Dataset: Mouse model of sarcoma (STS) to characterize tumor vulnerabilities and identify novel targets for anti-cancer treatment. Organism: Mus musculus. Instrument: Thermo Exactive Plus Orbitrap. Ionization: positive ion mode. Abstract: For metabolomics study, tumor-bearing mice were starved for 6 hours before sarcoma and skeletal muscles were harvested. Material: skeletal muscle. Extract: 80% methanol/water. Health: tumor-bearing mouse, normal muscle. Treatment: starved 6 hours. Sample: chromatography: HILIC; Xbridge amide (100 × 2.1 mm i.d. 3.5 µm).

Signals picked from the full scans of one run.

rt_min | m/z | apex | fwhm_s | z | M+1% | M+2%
5.96 | 171.149 | 5.8e5 | 19 | - | - | -
5.98 | 118.086 | 9.1e5 | 28 | - | - | -
6.01 | 136.062 | 5.9e5 | 10 | - | - | -
6.16 | 794.605 | 8.1e5 | 45 | 1 | 52 | 11
6.16 | 768.590 | 8.1e5 | 53 | 1 | 48 | -
6.31 | 120.081 | 9.5e5 | 4 | - | - | -
6.33 | 166.086 | 2.7e6 | 6 | - | - | -
6.41 | 244.093 | 5.8e5 | 26 | 1 | 11 | -
6.43 | 112.051 | 1.6e6 | 23 | - | - | -
6.48 | 744.591 | 6.6e5 | 44 | 1 | 47 | 9
6.50 | 834.601 | 1.1e6 | 39 | 1 | 53 | 18
6.52 | 202.180 | 3.1e6 | 18 | 1 | 12 | 1
6.57 | 188.071 | 5.0e6 | 20 | 1 | 12 | 1
6.57 | 205.097 | 3.5e6 | 20 | 1 | 11 | -
6.59 | 734.570 | 1.2e6 | 31 | 1 | 47 | -
6.61 | 166.086 | 1.3e7 | 18 | 1 | 10 | -
6.61 | 121.084 | 9.7e5 | 23 | - | - | -
6.64 | 120.081 | 1.1e7 | 18 | 1 | 0 | -
6.64 | 103.054 | 9.0e5 | 23 | - | - | -
6.68 | 132.102 | 1.6e7 | 7 | - | - | -
6.68 | 86.097 | 5.9e6 | 6 | 1 | 0 | -
6.68 | 257.075 | 6.7e5 | 13 | 1 | 10 | -
6.70 | 232.155 | 2.0e7 | 13 | 1 | 12 | 1
6.70 | 760.585 | 2.2e6 | 31 | 1 | 45 | 12
6.74 | 86.096 | 8.6e6 | 6 | 1 | 0 | -
6.79 | 132.102 | 2.4e7 | 14 | 1 | 7 | -
6.81 | 86.096 | 9.5e6 | 12 | 1 | 0 | -
6.81 | 146.118 | 6.2e5 | 9 | 1 | 8 | -
6.83 | 150.113 | 6.7e6 | 8 | - | - | -
6.87 | 136.062 | 2.7e6 | 27 | 1 | 5 | -
6.92 | 150.113 | 1.0e7 | 5 | 1 | 0 | 1
6.94 | 142.035 | 7.6e5 | 13 | - | - | -
6.94 | 151.116 | 6.7e5 | 14 | 1 | 2 | -
6.98 | 86.096 | 8.4e6 | 7 | - | - | -
6.98 | 276.181 | 2.0e6 | 7 | 1 | 13 | 1
6.98 | 189.074 | 1.0e6 | 11 | 1 | 6 | -
6.98 | 101.115 | 7.0e5 | 7 | - | - | -
6.98 | 83.086 | 6.4e5 | 7 | 1 | 6 | 2
7.01 | 100.112 | 1.0e7 | 5 | 1 | 0 | -
7.01 | 246.095 | 1.3e6 | 8 | 1 | 7 | -
7.03 | 118.086 | 1.7e7 | 5 | - | - | -
7.03 | 224.113 | 9.2e5 | 9 | 1 | 7 | -
7.03 | 158.118 | 5.9e5 | 8 | 1 | 8 | -
7.05 | 86.097 | 4.4e6 | 7 | - | - | -
7.07 | 140.002 | 1.6e6 | 12 | 1 | 5 | -
7.09 | 118.086 | 1.1e8 | 5 | 1 | 0 | -
7.09 | 218.139 | 1.0e7 | 7 | 1 | 11 | 1
7.09 | 104.053 | 7.2e5 | 5 | 1 | 5 | 5
7.12 | 150.058 | 7.3e6 | 10 | 1 | 5 | 5
7.12 | 119.090 | 6.1e6 | 9 | 1 | 2 | -
7.12 | 140.068 | 5.2e6 | 8 | 1 | 5 | -
7.12 | 257.147 | 4.5e6 | 7 | 1 | 10 | 1
7.12 | 235.165 | 3.0e6 | 8 | 1 | 10 | -
7.12 | 133.032 | 2.5e6 | 8 | 1 | 5 | 5
7.12 | 156.042 | 1.7e6 | 8 | 1 | 6 | 7
7.12 | 124.024 | 9.7e5 | 14 | 1 | 4 | -
7.14 | 144.102 | 3.8e6 | 9 | 1 | 8 | -
7.14 | 98.975 | 2.5e6 | 19 | 1 | 3 | -
7.14 | 118.091 | 5.8e5 | 10 | 1 | 9 | 75
7.16 | 140.002 | 1.7e6 | 6 | 1 | 5 | -
7.16 | 142.035 | 1.0e6 | 13 | 1 | 4 | 15
7.16 | 165.051 | 7.1e5 | 11 | 1 | 5 | -
7.16 | 104.053 | 6.4e5 | 8 | - | - | -
7.18 | 194.118 | 7.8e5 | 27 | - | - | -
7.20 | 168.044 | 4.0e6 | 6 | - | - | -
7.20 | 162.076 | 8.4e5 | 7 | - | - | -
7.24 | 108.011 | 1.2e7 | 5 | 1 | 3 | 5
7.24 | 138.055 | 3.4e6 | 7 | 1 | 8 | -
7.24 | 148.004 | 3.0e6 | 10 | - | - | -
7.24 | 398.033 | 6.4e5 | 10 | - | - | -
7.26 | 126.022 | 7.5e8 | 7 | 1 | 0 | 5
7.26 | 251.037 | 1.1e8 | 8 | 1 | 4 | 9
7.26 | 626.081 | 3.8e7 | 8 | 1 | 18 | 21
7.26 | 501.066 | 3.7e7 | 8 | 1 | 11 | 15
7.26 | 127.025 | 1.7e7 | 9 | - | - | -
7.26 | 376.051 | 1.3e7 | 9 | 1 | 7 | 12
7.26 | 876.110 | 7.6e6 | 8 | 1 | 42 | 32
7.26 | 751.095 | 6.5e6 | 8 | 1 | 41 | 28
7.26 | 688.588 | 5.9e6 | 7 | 1 | 59 | 18
7.26 | 127.021 | 5.6e6 | 9 | - | - | -
7.26 | 813.603 | 3.4e6 | 6 | 1 | 69 | 26
7.26 | 697.101 | 2.1e6 | 6 | 1 | 59 | 15
7.26 | 689.089 | 2.0e6 | 7 | - | - | -
7.26 | 768.122 | 1.5e6 | 6 | 1 | 66 | 24
7.26 | 814.104 | 1.5e6 | 6 | 2 | 157 | -
7.26 | 690.088 | 1.5e6 | 7 | 2 | 73 | -
7.26 | 629.079 | 1.4e6 | 8 | - | - | -
7.26 | 822.116 | 1.0e6 | 6 | 1 | 59 | 22
7.26 | 634.594 | 1.0e6 | 6 | 1 | 51 | -
7.26 | 518.093 | 1.0e6 | 8 | 1 | 15 | 16
7.26 | 167.049 | 8.5e5 | 10 | - | - | -
7.26 | 697.602 | 8.1e5 | 6 | 1 | 49 | -
7.26 | 395.025 | 7.6e5 | 11 | 2 | 25 | -
7.26 | 564.572 | 6.9e5 | 6 | - | - | -
7.26 | 884.624 | 6.5e5 | 6 | 1 | 84 | 29
7.26 | 630.073 | 6.4e5 | 9 | - | - | -
7.26 | 270.010 | 5.6e5 | 11 | - | - | -
7.28 | 143.049 | 9.5e6 | 8 | 1 | 2 | 5
7.28 | 182.081 | 6.9e6 | 8 | 1 | 10 | -
7.28 | 74.096 | 5.1e6 | 8 | 1 | 4 | -
7.28 | 127.019 | 2.6e6 | 9 | - | - | -
7.28 | 136.076 | 2.2e6 | 8 | 1 | 7 | -
7.28 | 759.608 | 2.0e6 | 6 | 1 | 47 | 13
7.28 | 165.055 | 1.8e6 | 8 | - | - | -
7.28 | 876.612 | 1.4e6 | 7 | 1 | 64 | 26
7.28 | 626.582 | 1.4e6 | 7 | 1 | 48 | 15
7.28 | 751.596 | 1.3e6 | 7 | 1 | 72 | 25
7.28 | 563.574 | 1.0e6 | 7 | - | - | -
7.28 | 760.110 | 8.5e5 | 7 | 2 | 108 | -
7.28 | 252.035 | 7.5e5 | 10 | - | - | -
7.28 | 768.623 | 6.2e5 | 7 | 1 | 58 | 20
7.29 | 123.044 | 7.9e5 | 9 | - | - | -
7.29 | 126.030 | 7.5e5 | 8 | - | - | -
7.31 | 126.027 | 3.7e6 | 9 | - | - | -
7.31 | 126.014 | 9.2e5 | 9 | - | - | -
7.33 | 72.081 | 5.3e6 | 8 | 1 | 5 | -
7.33 | 243.101 | 1.9e6 | 6 | - | - | -
7.33 | 493.131 | 7.3e5 | 5 | - | - | -
7.33 | 413.998 | 6.2e5 | 13 | - | - | -
7.35 | 262.165 | 4.3e6 | 6 | 1 | 14 | -
7.35 | 98.975 | 2.4e6 | 5 | - | - | -
7.35 | 104.071 | 1.1e6 | 6 | - | - | -
7.35 | 204.995 | 7.5e5 | 5 | - | - | -
7.35 | 189.018 | 5.7e5 | 7 | - | - | -
7.37 | 70.065 | 2.0e6 | 5 | 1 | 8 | -
7.37 | 174.149 | 1.1e6 | 8 | 1 | 10 | -
7.39 | 204.123 | 3.4e8 | 8 | 1 | 10 | 1
7.39 | 116.071 | 4.0e7 | 8 | 1 | 0 | -
7.39 | 85.029 | 3.0e6 | 8 | 1 | 4 | -
7.39 | 407.239 | 1.8e6 | 6 | 1 | 19 | -
7.39 | 205.121 | 1.0e6 | 8 | - | - | -
7.39 | 144.102 | 6.4e5 | 8 | 1 | 5 | -
7.41 | 117.074 | 2.0e6 | 6 | 1 | 8 | -
7.41 | 226.105 | 1.4e6 | 7 | 1 | 10 | -
7.41 | 145.050 | 5.6e5 | 7 | - | - | -
7.43 | 432.271 | 2.3e6 | 5 | 1 | 21 | -
7.43 | 130.086 | 2.2e6 | 6 | 1 | 7 | -
7.45 | 457.302 | 2.3e6 | 5 | 1 | 24 | -
7.45 | 124.025 | 1.4e6 | 16 | 1 | 12 | -
7.45 | 198.098 | 8.1e5 | 10 | 1 | 10 | -
7.47 | 229.155 | 1.9e8 | 6 | 1 | 12 | 1
7.47 | 98.975 | 3.9e6 | 13 | 1 | 2 | -
7.47 | 205.068 | 3.7e6 | 6 | 1 | 7 | -
7.47 | 140.002 | 2.5e6 | 17 | 1 | 4 | -
7.47 | 230.152 | 1.4e6 | 6 | - | - | -
7.47 | 251.137 | 1.2e6 | 6 | - | - | -
7.47 | 142.035 | 9.4e5 | 16 | 1 | 4 | 14
7.47 | 279.039 | 9.2e5 | 8 | 1 | 8 | -
7.47 | 165.051 | 7.4e5 | 18 | 1 | 13 | -
7.49 | 203.053 | 2.1e7 | 6 | 1 | 7 | 1
7.49 | 219.027 | 1.6e6 | 6 | 1 | 6 | 7
7.49 | 383.116 | 9.5e5 | 6 | 1 | 15 | -
7.51 | 248.149 | 1.7e7 | 6 | 1 | 12 | 1
7.51 | 241.155 | 9.7e6 | 7 | 1 | 12 | 1
7.53 | 252.078 | 2.8e6 | 5 | - | - | -
7.53 | 127.098 | 1.3e6 | 11 | 1 | 5 | -
7.53 | 332.164 | 7.4e5 | 10 | 1 | 16 | 5
7.53 | 99.092 | 6.3e5 | 13 | 1 | 5 | -
7.53 | 198.038 | 5.9e5 | 5 | - | - | -
7.55 | 268.052 | 1.8e6 | 4 | - | - | -
7.55 | 306.076 | 9.1e5 | 5 | 1 | 10 | -
7.55 | 535.165 | 8.6e5 | 5 | - | - | -
7.55 | 218.139 | 6.2e5 | 6 | 1 | 11 | -
7.57 | 230.096 | 2.6e7 | 5 | 1 | 9 | 4
7.57 | 88.076 | 8.5e6 | 5 | 1 | 5 | -
7.57 | 186.106 | 2.9e6 | 5 | 1 | 7 | 4
7.57 | 215.139 | 1.2e6 | 13 | 1 | 11 | -
7.57 | 104.071 | 1.0e6 | 7 | 1 | 5 | -
7.57 | 98.984 | 9.9e5 | 5 | - | - | -
7.57 | 310.114 | 7.5e5 | 5 | 1 | 11 | -
7.57 | 328.223 | 7.2e5 | 7 | 1 | 15 | -
7.59 | 118.086 | 7.7e6 | 12 | - | - | -
7.59 | 560.079 | 3.6e6 | 6 | 1 | 17 | -
7.59 | 262.129 | 1.4e6 | 5 | - | - | -
7.59 | 305.098 | 1.1e6 | 5 | 1 | 11 | -
7.59 | 272.126 | 7.9e5 | 6 | 1 | 9 | -
7.59 | 183.044 | 6.9e5 | 7 | - | - | -
7.61 | 136.062 | 2.4e6 | 9 | 1 | 5 | -
7.61 | 695.134 | 9.4e5 | 6 | - | - | -
7.61 | 84.044 | 8.2e5 | 5 | - | - | -
7.63 | 348.071 | 5.7e7 | 6 | 1 | 11 | 2
7.63 | 98.984 | 2.3e7 | 6 | - | - | -
7.63 | 173.021 | 1.2e7 | 6 | 1 | 3 | 1
7.63 | 88.076 | 9.0e6 | 7 | 1 | 5 | -
7.63 | 248.113 | 3.8e6 | 6 | 1 | 10 | -
7.63 | 143.082 | 2.2e6 | 6 | 1 | 7 | -
7.63 | 198.124 | 1.9e6 | 6 | 1 | 9 | -
7.63 | 608.090 | 1.7e6 | 5 | 1 | 22 | -
7.63 | 171.005 | 1.3e6 | 6 | - | - | -
7.63 | 194.118 | 1.1e6 | 15 | - | - | -
7.63 | 204.087 | 8.4e5 | 5 | - | - | -
7.63 | 345.035 | 6.1e5 | 5 | 1 | 20 | -
7.63 | 195.003 | 5.6e5 | 5 | - | - | -
7.65 | 326.109 | 1.3e6 | 6 | 1 | 9 | -
7.65 | 330.073 | 9.6e5 | 6 | - | - | -
7.65 | 290.088 | 8.9e5 | 7 | - | - | -
7.65 | 129.066 | 7.2e5 | 5 | - | - | -
7.65 | 241.049 | 7.1e5 | 6 | 1 | 6 | -
7.65 | 247.094 | 6.9e5 | 11 | 1 | 11 | -
7.65 | 655.155 | 6.8e5 | 5 | - | - | -
7.67 | 308.091 | 1.0e8 | 6 | 1 | 11 | 4
7.67 | 148.061 | 8.4e7 | 6 | 1 | 5 | 1
7.67 | 130.050 | 2.4e7 | 6 | 1 | 5 | -
7.67 | 84.044 | 1.4e7 | 5 | 1 | 5 | -
7.67 | 102.055 | 4.7e6 | 6 | 1 | 5 | -
7.67 | 110.027 | 3.5e6 | 3 | - | - | -
7.67 | 325.043 | 2.2e6 | 6 | 1 | 10 | -
7.67 | 179.049 | 1.6e6 | 6 | - | - | -
7.67 | 696.117 | 1.4e6 | 5 | - | - | -
7.67 | 146.081 | 1.2e6 | 5 | - | - | -
7.67 | 615.175 | 7.6e5 | 5 | - | - | -
7.67 | 233.059 | 6.5e5 | 6 | - | - | -
7.69 | 349.055 | 6.4e7 | 6 | 1 | 11 | 2
7.69 | 137.046 | 4.1e7 | 6 | 1 | 5 | -
7.69 | 697.101 | 7.1e6 | 5 | 1 | 23 | -
7.69 | 496.108 | 6.4e6 | 5 | 1 | 16 | -
7.69 | 656.139 | 5.2e6 | 5 | 1 | 24 | -
7.69 | 132.066 | 3.7e6 | 5 | 1 | 13 | -
7.69 | 133.073 | 1.9e6 | 5 | - | - | -
7.69 | 160.097 | 1.6e6 | 6 | 1 | 7 | -
7.69 | 97.029 | 9.2e5 | 6 | - | - | -
7.69 | 371.037 | 8.6e5 | 5 | - | - | -
7.69 | 233.067 | 8.3e5 | 5 | - | - | -
7.69 | 176.128 | 5.8e5 | 5 | - | - | -
7.71 | 212.043 | 2.8e6 | 5 | - | - | -
7.71 | 262.129 | 2.2e6 | 5 | - | - | -
7.71 | 86.060 | 7.5e5 | 6 | - | - | -
7.71 | 140.995 | 6.1e5 | 6 | - | - | -
7.71 | 187.001 | 5.8e5 | 5 | - | - | -
7.73 | 480.125 | 2.2e7 | 5 | 1 | 16 | 3
7.73 | 114.066 | 1.1e7 | 5 | 1 | 6 | -
7.73 | 611.194 | 8.7e6 | 3 | 1 | 21 | -
7.73 | 132.071 | 7.9e6 | 7 | - | - | -
7.73 | 134.045 | 2.6e6 | 6 | - | - | -
7.73 | 742.263 | 2.1e6 | 3 | - | - | -
7.73 | 249.156 | 7.5e5 | 6 | - | - | -
7.73 | 356.076 | 6.5e5 | 3 | - | - | -
7.74 | 90.055 | 3.2e7 | 6 | 1 | 3 | -
7.74 | 492.194 | 2.2e6 | 6 | - | - | -
7.76 | 132.077 | 1.8e9 | 8 | 1 | 4 | -
7.76 | 263.146 | 1.2e8 | 7 | 1 | 9 | 1
7.76 | 133.080 | 7.9e7 | 7 | 1 | 1 | -
7.76 | 133.074 | 1.9e7 | 8 | 1 | 4 | -
7.76 | 525.286 | 1.8e7 | 6 | 1 | 18 | 3
7.76 | 394.216 | 4.4e6 | 6 | 1 | 13 | -
7.76 | 754.332 | 1.7e6 | 6 | - | - | -
7.76 | 623.263 | 1.4e6 | 6 | 1 | 27 | -
7.76 | 656.355 | 1.1e6 | 6 | - | - | -
7.76 | 852.308 | 7.5e5 | 6 | - | - | -
7.76 | 885.402 | 7.4e5 | 5 | - | - | -
7.76 | 87.055 | 5.7e5 | 7 | - | - | -
7.78 | 264.143 | 2.2e6 | 7 | - | - | -
7.78 | 87.079 | 8.8e5 | 8 | - | - | -
7.78 | 690.176 | 6.2e5 | 6 | - | - | -
7.78 | 578.416 | 5.6e5 | 7 | 1 | 40 | -
7.80 | 90.055 | 2.3e7 | 7 | 1 | 4 | 1
7.80 | 795.186 | 2.5e6 | 5 | 1 | 27 | -
7.80 | 154.059 | 1.7e6 | 9 | - | - | -
7.80 | 559.106 | 1.5e6 | 7 | 1 | 15 | -
7.80 | 132.026 | 1.0e6 | 9 | - | - | -
7.80 | 654.246 | 8.9e5 | 5 | - | - | -
7.80 | 785.316 | 6.0e5 | 5 | - | - | -
7.82 | 162.113 | 3.1e8 | 6 | 1 | 5 | 1
7.82 | 664.117 | 7.9e6 | 6 | 1 | 26 | 6
7.82 | 127.039 | 1.9e6 | 3 | 1 | 10 | -
7.82 | 123.056 | 1.5e6 | 5 | - | - | -
7.82 | 136.048 | 1.1e6 | 10 | - | - | -
7.82 | 126.022 | 9.0e5 | 5 | - | - | -
7.82 | 332.562 | 7.4e5 | 6 | 2 | 29 | -
7.82 | 136.062 | 7.3e5 | 10 | - | - | -
7.84 | 104.107 | 2.1e7 | 3 | - | - | -
7.84 | 428.037 | 4.1e6 | 10 | 1 | 11 | -
7.84 | 243.027 | 3.8e6 | 7 | - | - | -
7.84 | 261.037 | 2.6e6 | 6 | 1 | 6 | -
7.84 | 225.016 | 2.3e6 | 6 | 1 | 7 | -
7.84 | 207.006 | 1.2e6 | 6 | - | - | -
7.84 | 163.110 | 1.1e6 | 6 | - | - | -
7.84 | 489.115 | 1.1e6 | 6 | 1 | 16 | -
7.84 | 109.029 | 9.1e5 | 7 | - | - | -
7.84 | 102.091 | 7.4e5 | 7 | - | - | -
7.84 | 175.108 | 6.7e5 | 6 | - | - | -
7.84 | 278.064 | 6.4e5 | 6 | - | - | -
7.86 | 336.069 | 2.6e6 | 5 | 1 | 8 | -
7.86 | 322.993 | 2.3e6 | 8 | 1 | 5 | -
7.86 | 380.096 | 9.9e5 | 5 | 1 | 10 | -
7.86 | 341.004 | 8.0e5 | 7 | 1 | 7 | -
7.86 | 194.118 | 6.6e5 | 14 | - | - | -
7.86 | 207.145 | 6.3e5 | 5 | - | - | -
7.88 | 120.066 | 1.2e7 | 7 | 1 | 5 | -
7.88 | 76.039 | 7.3e6 | 6 | 1 | 2 | -
7.88 | 322.071 | 4.7e6 | 6 | 1 | 10 | -
7.88 | 76.076 | 4.5e6 | 5 | 1 | 3 | -
7.88 | 613.160 | 2.4e6 | 6 | 1 | 28 | 10
7.88 | 74.060 | 2.4e6 | 6 | 1 | 3 | -
7.88 | 102.055 | 2.3e6 | 7 | 1 | 4 | -
7.88 | 339.097 | 1.5e6 | 6 | 1 | 11 | -
7.88 | 126.022 | 1.3e6 | 8 | - | - | -
7.88 | 151.144 | 1.1e6 | 5 | - | - | -
7.88 | 129.066 | 7.5e5 | 7 | - | - | -
7.90 | 229.155 | 1.1e8 | 6 | 1 | 12 | 1
7.90 | 140.002 | 1.7e6 | 5 | 1 | 6 | -
7.90 | 329.159 | 1.1e6 | 9 | - | - | -
7.90 | 307.084 | 9.6e5 | 6 | 2 | 22 | -
7.92 | 508.004 | 5.5e6 | 6 | 1 | 10 | 3
7.92 | 76.076 | 2.1e6 | 5 | 1 | 7 | -
7.92 | 529.973 | 1.3e6 | 6 | 1 | 25 | 16
7.92 | 133.074 | 1.2e6 | 8 | - | - | -
7.92 | 230.152 | 8.2e5 | 6 | - | - | -
7.92 | 124.025 | 6.0e5 | 45 | 1 | 17 | -
7.94 | 104.107 | 8.9e7 | 6 | 1 | 5 | -
7.94 | 84.044 | 1.7e7 | 3 | 1 | 6 | -
7.94 | 198.089 | 5.4e6 | 11 | 1 | 6 | -
7.94 | 98.975 | 2.2e6 | 9 | 1 | 3 | -
7.94 | 654.073 | 7.9e5 | 6 | 1 | 16 | -
7.96 | 147.077 | 1.3e8 | 7 | 1 | 0 | 1
7.96 | 130.050 | 1.1e8 | 7 | 1 | 0 | 1
7.96 | 148.080 | 7.4e6 | 7 | 1 | 2 | -
7.96 | 131.053 | 6.1e6 | 7 | 1 | 11 | -
7.96 | 101.071 | 2.1e6 | 5 | 1 | 5 | -
7.96 | 90.055 | 1.5e6 | 5 | - | - | -
7.96 | 389.180 | 1.2e6 | 6 | 1 | 14 | -
7.96 | 148.074 | 1.1e6 | 7 | - | - | -
7.98 | 258.110 | 1.1e8 | 6 | 1 | 9 | 1
7.98 | 84.045 | 2.2e7 | 6 | 1 | 5 | -
7.98 | 241.155 | 5.2e6 | 7 | 1 | 14 | 1
7.98 | 169.059 | 2.6e6 | 7 | 1 | 5 | -
7.98 | 280.092 | 1.3e6 | 6 | 1 | 10 | -
7.98 | 515.214 | 5.6e5 | 5 | - | - | -
8.00 | 106.050 | 8.5e6 | 4 | 1 | 4 | 1
8.00 | 176.128 | 1.5e6 | 6 | 1 | 7 | -
8.00 | 88.039 | 1.2e6 | 5 | - | - | -
8.02 | 146.118 | 5.0e7 | 5 | 1 | 8 | -
8.02 | 357.214 | 6.1e6 | 7 | 1 | 15 | 2
8.03 | 160.133 | 1.4e8 | 4 | 1 | 17 | 1
8.03 | 142.027 | 6.0e6 | 11 | 1 | 2 | -
8.03 | 216.063 | 5.9e6 | 6 | 1 | 6 | -
8.03 | 133.061 | 4.5e6 | 7 | 1 | 4 | -
8.03 | 105.110 | 1.9e6 | 5 | - | - | -
8.03 | 126.022 | 1.0e6 | 22 | - | - | -
8.03 | 198.053 | 6.5e5 | 6 | - | - | -
8.05 | 159.077 | 1.1e7 | 7 | 1 | 5 | 1
8.05 | 113.071 | 9.8e5 | 4 | 1 | 7 | -
8.07 | 160.133 | 3.0e8 | 5 | 1 | 9 | -
8.07 | 176.103 | 1.5e7 | 7 | 1 | 6 | 1
8.07 | 427.096 | 1.3e6 | 6 | 1 | 13 | 8
8.07 | 161.131 | 1.1e6 | 7 | - | - | -
8.07 | 198.085 | 8.7e5 | 7 | - | - | -
8.12 | 360.150 | 1.0e6 | 7 | 1 | 12 | 4
8.16 | 170.093 | 4.0e6 | 5 | - | - | -
8.18 | 114.066 | 1.8e6 | 31 | - | - | -
8.20 | 218.114 | 1.5e6 | 6 | 1 | 9 | -
8.20 | 203.053 | 8.4e5 | 5 | - | - | -
8.22 | 229.119 | 1.5e6 | 8 | 1 | 10 | -
8.26 | 270.101 | 1.4e6 | 8 | 1 | 9 | 4
8.31 | 132.077 | 3.2e7 | 5 | - | - | -
8.31 | 130.098 | 7.6e5 | 13 | 1 | 5 | -
8.33 | 184.074 | 1.2e7 | 15 | 1 | 5 | 1
8.33 | 118.086 | 4.4e6 | 17 | 1 | 5 | -
8.33 | 299.172 | 8.8e5 | 11 | - | - | -
8.33 | 351.159 | 5.9e5 | 7 | 1 | 19 | -
8.37 | 210.088 | 1.3e7 | 6 | 1 | 9 | -
8.37 | 156.077 | 1.0e7 | 16 | 1 | 6 | -
8.37 | 249.096 | 5.1e6 | 7 | 1 | 10 | -
8.37 | 181.109 | 3.1e6 | 7 | 1 | 10 | -
8.37 | 209.104 | 2.4e6 | 6 | 1 | 8 | -
8.37 | 453.221 | 2.0e6 | 5 | 1 | 18 | -
8.37 | 198.088 | 1.7e6 | 6 | 1 | 7 | -
8.37 | 265.070 | 1.4e6 | 6 | - | - | -
8.37 | 164.082 | 8.0e5 | 6 | - | - | -
8.37 | 180.077 | 5.8e5 | 7 | - | - | -
8.39 | 227.114 | 3.2e8 | 7 | 1 | 10 | 1
8.39 | 110.071 | 1.2e7 | 7 | 1 | 6 | -
8.39 | 467.237 | 5.1e6 | 6 | 1 | 22 | 3
8.39 | 228.111 | 4.7e6 | 7 | - | - | -
8.42 | 241.130 | 6.8e8 | 7 | 1 | 11 | 1
8.42 | 121.069 | 1.6e7 | 7 | 1 | 5 | -
8.42 | 212.103 | 1.6e7 | 7 | 1 | 10 | -
8.42 | 170.093 | 1.1e7 | 9 | 1 | 7 | -
8.42 | 242.127 | 8.8e6 | 7 | - | - | -
8.42 | 263.112 | 6.5e6 | 8 | 1 | 11 | -
8.42 | 481.252 | 6.0e6 | 5 | 1 | 19 | 3
8.42 | 121.570 | 1.7e6 | 7 | - | - | -
8.42 | 197.140 | 1.4e6 | 7 | - | - | -
8.42 | 168.113 | 1.3e6 | 7 | 1 | 9 | -
8.42 | 109.076 | 1.2e6 | 6 | 1 | 6 | -
8.42 | 224.103 | 8.9e5 | 7 | - | - | -
8.42 | 153.066 | 8.7e5 | 7 | - | - | -
8.42 | 126.103 | 8.3e5 | 7 | - | - | -
8.42 | 124.087 | 8.0e5 | 14 | 1 | 7 | -
8.42 | 279.086 | 7.2e5 | 7 | - | - | -
8.42 | 96.067 | 7.2e5 | 7 | - | - | -
8.42 | 260.103 | 6.3e5 | 6 | - | - | -
8.44 | 176.165 | 2.3e6 | 14 | 1 | 9 | -
8.44 | 276.192 | 1.1e6 | 8 | 1 | 13 | -
8.52 | 132.077 | 1.8e7 | 8 | 1 | 0 | -
8.52 | 137.071 | 1.2e7 | 8 | 1 | 7 | -
8.52 | 282.120 | 1.3e6 | 7 | 1 | 13 | -
8.52 | 130.098 | 8.9e5 | 27 | 1 | 5 | -
8.52 | 133.080 | 7.5e5 | 8 | 1 | 8 | -
8.52 | 104.107 | 5.7e5 | 18 | - | - | -
